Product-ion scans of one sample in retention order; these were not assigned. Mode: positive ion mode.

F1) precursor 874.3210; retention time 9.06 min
strong (>30%): 276.197 434.289 628.386 806.462 838.514 839.530
medium (5-30%): 147.120 158.964 161.061 164.116 211.053 339.156 353.184 399.229 445.252 455.086 473.372 507.253 582.785 595.197 630.403 699.327 722.439 831.474 832.491 840.523 857.498 872.454

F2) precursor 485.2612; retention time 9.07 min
strong (>30%): 104.058 226.954 232.137 237.050 254.007 265.965 287.145 305.320 323.231 325.214 330.225 350.947 352.137 353.301 378.213 388.287 414.895 416.277 417.188 443.335 454.050 459.750 467.205 482.257 483.304 483.368 483.423 483.533

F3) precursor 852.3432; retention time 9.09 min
strong (>30%): 290.247 291.252 834.500
medium (5-30%): 116.069 193.121 200.128 224.236 231.060 292.262 299.160 308.259 326.199 390.299 468.364 470.298 485.355 504.319 506.319 620.388 722.505 759.478 767.500 802.478 804.485 835.502 836.503 837.497 838.506

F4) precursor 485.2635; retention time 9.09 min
strong (>30%): 129.989 149.094 153.091 155.074 177.164 229.084 262.179 269.191 312.110 324.242 329.668 353.304 364.203 373.275 388.135 411.235 425.335 426.252 427.309 432.827 437.248 457.330 467.343 469.233 469.474 481.263 482.403 483.281

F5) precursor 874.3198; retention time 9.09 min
strong (>30%): 226.952 628.383 838.521 839.520
medium (5-30%): 197.970 240.945 265.158 298.130 327.940 337.139 413.283 415.186 451.202 455.295 485.358 509.361 540.397 551.239 568.315 629.410 651.257 661.366 794.489 830.470 840.552 841.518 871.440 872.531

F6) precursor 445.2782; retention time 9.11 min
strong (>30%): 203.178 209.106 235.240 287.204 288.201 343.329 344.339 367.334 378.770 427.358 428.356 443.308
medium (5-30%): 96.090 133.103 135.118 147.114 159.120 177.156 185.135 187.146 226.954 234.230 264.931 381.301 385.358 437.234 442.303 442.509

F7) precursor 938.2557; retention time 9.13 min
strong (>30%): 226.953 252.164 297.127 359.160 391.188 409.208 410.210 458.172 485.352 673.289 705.329 806.321 806.373 808.344 888.402 891.402 902.428 918.448 920.432 922.420
medium (5-30%): 120.066 155.062 158.964 210.014 297.199 349.182 771.285 876.433

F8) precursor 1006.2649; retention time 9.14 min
strong (>30%): 120.079 205.993 226.954 231.113 270.978 284.114 285.168 289.923 307.224 327.133 402.859 404.987 430.913 457.265 465.241 544.294 573.407 575.386 617.272 938.080 942.445 944.458 945.447 945.487 946.452 978.471 979.459 1003.519

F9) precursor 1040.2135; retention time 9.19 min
strong (>30%): 226.949 886.438 888.415 930.407 931.413
medium (5-30%): 183.082 201.135 241.151 357.286 369.191 396.145 430.922 441.280 533.199 592.340 617.264 676.844 693.376 774.975 775.945 830.330 883.446 885.352 887.426 906.846 932.398 940.464 976.454

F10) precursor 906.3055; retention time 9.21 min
strong (>30%): 205.199 226.952 330.908 362.927 376.102 382.178 430.911 474.358 505.143 521.200 534.255 535.271 536.271 537.277 578.217 611.260 624.289 687.359 770.843 789.485 864.460 889.456 892.947 903.474 903.558 904.355 904.477 904.577

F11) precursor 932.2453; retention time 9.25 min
strong (>30%): 163.149 194.085 243.941 267.134 365.141 370.166 377.214 393.179 395.178 409.198 456.856 471.281 493.262 505.835 522.611 523.610 553.278 586.329 595.278 605.238 643.346 715.334 832.379 886.434 897.447 914.414 915.416 928.451

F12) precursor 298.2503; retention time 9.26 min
strong (>30%): 256.263
medium (5-30%): 257.267
weak (<5%): 116.109 130.122 135.109 184.887 219.146 233.934 237.122 256.066 257.312 258.274 259.273 283.195 296.177

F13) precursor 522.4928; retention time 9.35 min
strong (>30%): 178.057 187.110 200.097 204.177 209.129 245.222 247.130 270.314 272.202 289.973 300.974 330.173 386.230 386.852 393.270 441.295 451.242 463.271 483.351 484.151 485.361 514.871 519.338 519.402 520.331 520.377 520.584 520.826

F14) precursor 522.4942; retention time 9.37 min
strong (>30%): 76.938 151.059 179.126 193.000 221.121 256.263 264.969 270.317 294.863 294.942 300.870 324.219 324.287 332.110 393.270 395.234 453.298 467.754 483.339 484.970 485.362 488.293 505.392 519.441 519.830 520.191 520.331 520.573

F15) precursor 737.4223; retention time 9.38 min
strong (>30%): 116.070 117.074 158.964 226.950 241.083 293.143 294.928 321.090 328.162 328.238 341.162 371.197 379.908 385.233 385.272 410.334 426.374 450.249 459.173 464.192 469.362 624.298 638.288 659.517 663.884 691.458 698.482 733.467

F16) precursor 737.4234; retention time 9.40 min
strong (>30%): 141.048 202.169 226.960 255.086 265.971 279.187 298.916 353.309 357.158 357.274 367.083 369.248 375.257 385.092 393.357 401.940 402.970 403.102 409.356 430.918 443.128 467.156 467.216 496.254 571.429 678.464 712.803 735.477

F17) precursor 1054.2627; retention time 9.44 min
strong (>30%): 119.994 121.100 158.964 192.069 199.175 210.221 226.949 243.949 250.019 270.982 376.873 397.246 425.314 430.923 493.235 547.346 604.234 641.318 691.332 807.465 832.401 876.855 903.503 990.496 992.479 995.560 1010.206 1037.523

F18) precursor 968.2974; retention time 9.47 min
strong (>30%): 158.963 191.147 209.020 276.160 354.241 532.231 606.244 683.376 724.309 735.360 931.497 932.458 934.457 936.453 947.533 948.517 950.472 951.490 952.470 963.438 964.408 964.455 964.526 965.448 965.527 966.440 966.459 966.526

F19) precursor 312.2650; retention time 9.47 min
strong (>30%): 124.030 161.101 207.142 208.884 225.122 226.123 232.211 251.911 269.873 270.295 277.170 309.129 310.136 310.306 312.263

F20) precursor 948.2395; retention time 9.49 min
strong (>30%): 152.085 226.954 270.947 279.061 333.199 348.207 355.092 372.356 629.311 683.434 698.396 729.344 748.357 801.523 847.367 848.353 850.340 886.410 898.510 914.494 916.385 922.781 927.563 930.411 931.519 943.425 946.410 946.510

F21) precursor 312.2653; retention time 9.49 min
strong (>30%): 107.967 242.153 252.768 257.130 257.191 270.277 273.876 310.136 310.276 310.312

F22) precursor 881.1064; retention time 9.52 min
strong (>30%): 471.104 473.102
medium (5-30%): 172.116 472.107 474.105 475.098
weak (<5%): 173.119 268.022 286.036 476.105

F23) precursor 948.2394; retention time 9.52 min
strong (>30%): 133.104 226.961 266.000 326.247 368.261 455.236 486.325 513.287 522.312 526.112 573.314 608.265 659.491 697.397 749.323 811.463 881.474 882.483 912.524 915.497 916.397 930.406 930.515 931.546 932.527 945.472 946.401 946.535

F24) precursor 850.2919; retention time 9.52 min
strong (>30%): 226.952 651.260 694.384 806.436 807.440 818.431 832.456
medium (5-30%): 123.048 186.107 231.081 243.173 250.120 265.970 338.952 344.164 361.249 466.300 485.311 540.357 557.204 597.274 753.401 778.406 789.460 809.421 833.445 835.472 847.432

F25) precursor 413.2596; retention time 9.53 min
strong (>30%): 172.115 173.097 174.108 187.145 191.912 203.154 210.131 245.072 352.281 410.438 411.309 411.488
medium (5-30%): 126.142 156.136 159.119 232.205 243.176 259.205 270.200 271.202 302.218 313.280 319.044 337.258 344.939 370.844 371.243 411.239

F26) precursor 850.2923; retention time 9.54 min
strong (>30%): 224.089 226.946 255.209 264.101 269.863 290.264 339.151 378.222 534.293 597.336 619.429 650.378 651.266 653.254 670.374 694.390 695.388 724.602 735.400 753.404 754.406 794.413 806.427 807.441 814.473 832.444 834.450 840.336

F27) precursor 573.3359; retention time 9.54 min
strong (>30%): 106.075 109.099 114.063 205.099 209.091 247.984 270.972 356.217 371.204 372.985 377.224 411.386 427.656 439.157 441.324 455.350 484.334 500.861 527.399 535.483 537.322 538.928 553.691 555.139 556.856 569.307 570.324 573.344

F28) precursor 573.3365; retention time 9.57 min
strong (>30%): 122.063 131.093 135.000 138.102 147.083 179.110 222.069 223.093 252.872 265.199 279.167 307.314 315.157 351.784 362.222 381.294 385.197 460.311 485.197 524.333 525.368 555.468 556.345 556.462 569.299 570.315 571.295 571.416

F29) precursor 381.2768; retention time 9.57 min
strong (>30%): 105.069 116.059 120.092 121.100 123.114 129.069 131.085 133.103 137.135 138.137 145.102 146.107 148.137 157.101 159.116 161.141 165.165 201.166 204.143 205.193 213.166 214.175 226.956 303.197 306.098 325.295 339.307 373.243

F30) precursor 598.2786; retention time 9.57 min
strong (>30%): 595.381
medium (5-30%): 119.100 177.107 184.884 227.958 252.034 254.146 265.961 299.194 300.970 315.199 336.261 345.172 346.801 359.229 386.816 467.327 476.238 486.368 532.365 537.507 549.434 555.435 562.870 563.876 595.486 595.922 596.401

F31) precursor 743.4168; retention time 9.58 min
strong (>30%): 145.123 147.127 151.083 158.967 169.106 185.895 200.942 219.184 242.103 246.154 289.242 290.234 296.910 343.304 362.298 433.984 454.370 484.247 524.830 561.454 634.417 649.442 708.473 723.591 724.356 739.674 741.426 743.417

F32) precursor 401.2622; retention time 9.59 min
strong (>30%): 159.117 160.123 161.134 245.226 381.350 399.306 399.362
medium (5-30%): 93.069 93.085 107.086 123.114 143.085 145.100 147.113 148.121 149.130 165.165 191.147 225.036 226.956 241.195 242.206 325.317 343.290 359.301 382.344 383.299 399.215

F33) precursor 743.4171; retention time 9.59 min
strong (>30%): 107.090 145.124 153.044 163.154 181.121 193.097 211.151 218.037 226.950 231.088 252.085 261.093 303.996 353.822 362.291 391.172 396.715 397.346 469.922 512.716 696.880 708.480 708.952 722.597 726.454 730.880 731.784 739.625

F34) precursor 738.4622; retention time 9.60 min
strong (>30%): 145.122 217.180 289.237 721.588
medium (5-30%): 135.002 180.105 226.955 248.082 265.965 291.113 291.246 291.273 326.215 361.297 394.147 399.379 505.416 553.346 579.498 603.111 649.532 677.337 715.159 720.272 722.581 735.473 735.507 736.448

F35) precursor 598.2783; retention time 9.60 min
strong (>30%): 133.083 153.167 158.964 213.109 275.083 276.154 298.868 300.964 309.982 311.259 314.271 364.206 375.685 412.385 461.265 461.344 461.757 467.277 483.329 484.239 509.845 517.078 561.536 586.383 595.378 595.924 596.303 596.379

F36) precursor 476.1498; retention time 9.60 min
strong (>30%): 172.116 473.100 474.101
medium (5-30%): 143.086 155.104 170.120 174.104 174.138 175.124 229.243 254.137 255.070 288.027 316.126 374.271 397.159 409.355 431.390 435.276 439.158 441.773 453.731 459.278 473.020 473.343 474.198 474.355

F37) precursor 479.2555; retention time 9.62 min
strong (>30%): 127.074 130.161 135.120 140.071 203.113 210.117 212.243 242.280 245.104 290.258 317.689 336.254 367.323 388.294 434.255 439.348 449.308 458.738 474.826 476.102 476.285 476.528 477.264 477.390 477.423

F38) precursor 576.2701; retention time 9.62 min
strong (>30%): 185.050 260.248 565.381 569.311 573.447 573.902 574.413 574.447
medium (5-30%): 135.118 144.075 216.924 221.118 252.180 283.216 306.900 325.202 333.207 358.280 417.252 420.984 437.192 439.246 530.248 531.586 559.359 566.396 573.353 573.549

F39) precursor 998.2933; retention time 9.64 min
strong (>30%): 384.252 659.284 930.445 944.477 962.472 964.470 965.474 980.475 981.480 982.476 983.472 984.483
medium (5-30%): 203.145 280.107 366.243 580.316 596.273 640.227 662.258 664.255 740.361 808.359 912.436 931.437 932.437 933.469 963.476 966.477

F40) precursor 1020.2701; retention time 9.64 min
strong (>30%): 226.948 355.223 437.387 531.182 649.254 651.240 663.299 685.228 686.228 687.226 688.237 689.224 739.258 742.378 857.838 948.432 949.422 950.438 984.492 985.496 987.470 1018.461
medium (5-30%): 170.078 334.865 651.894 686.765 687.304 1016.390

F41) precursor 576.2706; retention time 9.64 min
strong (>30%): 573.443
medium (5-30%): 123.092 156.139 164.072 175.106 232.976 265.209 276.163 291.191 341.209 358.275 367.327 394.308 405.847 407.284 410.160 437.233 455.334 482.265 495.341 541.408 549.290 560.470 565.390 570.312 573.911 574.386 574.451

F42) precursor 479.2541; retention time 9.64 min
strong (>30%): 123.114 133.088 161.056 171.118 182.947 188.102 193.163 223.093 227.124 228.274 242.128 297.209 305.165 333.250 343.260 350.238 439.283 441.220 441.294 459.283 463.365 476.258 476.388 476.770 477.105 477.313 477.360 477.386

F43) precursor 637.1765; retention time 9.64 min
strong (>30%): 226.950 559.269 619.291 634.381 634.459 635.401
medium (5-30%): 147.120 158.963 166.064 175.098 185.033 210.998 270.089 293.174 293.203 311.114 319.204 322.102 363.929 407.304 430.912 475.225 504.253 518.226 531.227 560.270 569.321 620.287

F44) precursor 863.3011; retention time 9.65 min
strong (>30%): 163.147 189.127 190.124 199.147 232.897 243.955 276.153 321.184 343.227 349.156 353.332 367.328 368.316 399.243 408.180 419.266 439.337 455.279 496.216 509.310 656.378 734.574 740.568 844.565 859.540 860.487 860.585 861.441

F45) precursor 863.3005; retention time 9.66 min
strong (>30%): 198.000 207.099 240.064 243.940 317.082 318.167 335.076 340.269 346.171 367.317 389.149 420.241 437.287 444.273 465.433 473.098 496.218 502.462 509.314 519.357 569.362 588.403 656.388 832.126 859.525 860.469 860.541 861.490

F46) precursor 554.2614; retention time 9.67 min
strong (>30%): 551.348 552.363 552.403
medium (5-30%): 115.116 167.174 173.149 188.148 208.077 218.051 232.127 254.136 254.159 276.157 298.321 309.159 337.255 377.291 450.266 459.971 471.341 479.359 495.749 518.844 521.326 543.875 551.400 551.497 552.623

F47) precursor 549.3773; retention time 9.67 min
strong (>30%): 111.116 131.086 133.086 144.075 154.094 169.057 183.211 205.196 210.120 221.053 222.054 222.196 226.950 232.132 327.672 358.769 373.289 373.801 374.305 375.297 376.290 395.321 402.299 417.224 512.008 547.357 547.397 547.473

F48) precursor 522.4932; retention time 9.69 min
strong (>30%): 97.027 175.949 231.139 271.208 271.325 285.147 364.814 366.777 367.315 368.162 388.838 452.781 456.281 473.387 480.274 481.358 483.209 490.260 503.309 505.745 519.192 519.249 519.374 519.446 519.832 520.328 520.407 520.580

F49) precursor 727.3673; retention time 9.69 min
strong (>30%): 116.158 136.075 175.145 223.108 226.951 279.097 288.923 320.867 327.225 367.318 369.320 377.298 385.233 386.234 427.200 438.469 526.847 571.552 603.638 611.442 615.375 635.495 657.398 671.457 672.551 724.496 725.455 725.503

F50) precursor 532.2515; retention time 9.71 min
strong (>30%): 164.009 173.071 177.113 207.025 254.143 259.177 275.169 299.253 306.160 329.273 354.230 380.284 380.789 411.802 463.327 488.983 496.329 497.821 512.291 516.249 521.378 521.860 529.193 529.323 529.412 529.816 530.378 530.424

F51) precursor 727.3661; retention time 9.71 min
strong (>30%): 121.102 147.122 158.967 162.998 179.150 184.890 284.919 367.313 369.328 375.160 384.308 385.248 390.988 412.485 441.295 448.317 456.847 501.944 519.325 592.358 640.356 664.186 673.744 695.466 699.424 709.486 723.329 725.501

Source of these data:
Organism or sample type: Cyanobacteria
Mass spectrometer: maXis
Preparation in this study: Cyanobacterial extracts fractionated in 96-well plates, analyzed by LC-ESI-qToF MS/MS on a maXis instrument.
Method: LC-ESI-qToF MS/MS, maXis
Project: Cyanobacteria
Accession: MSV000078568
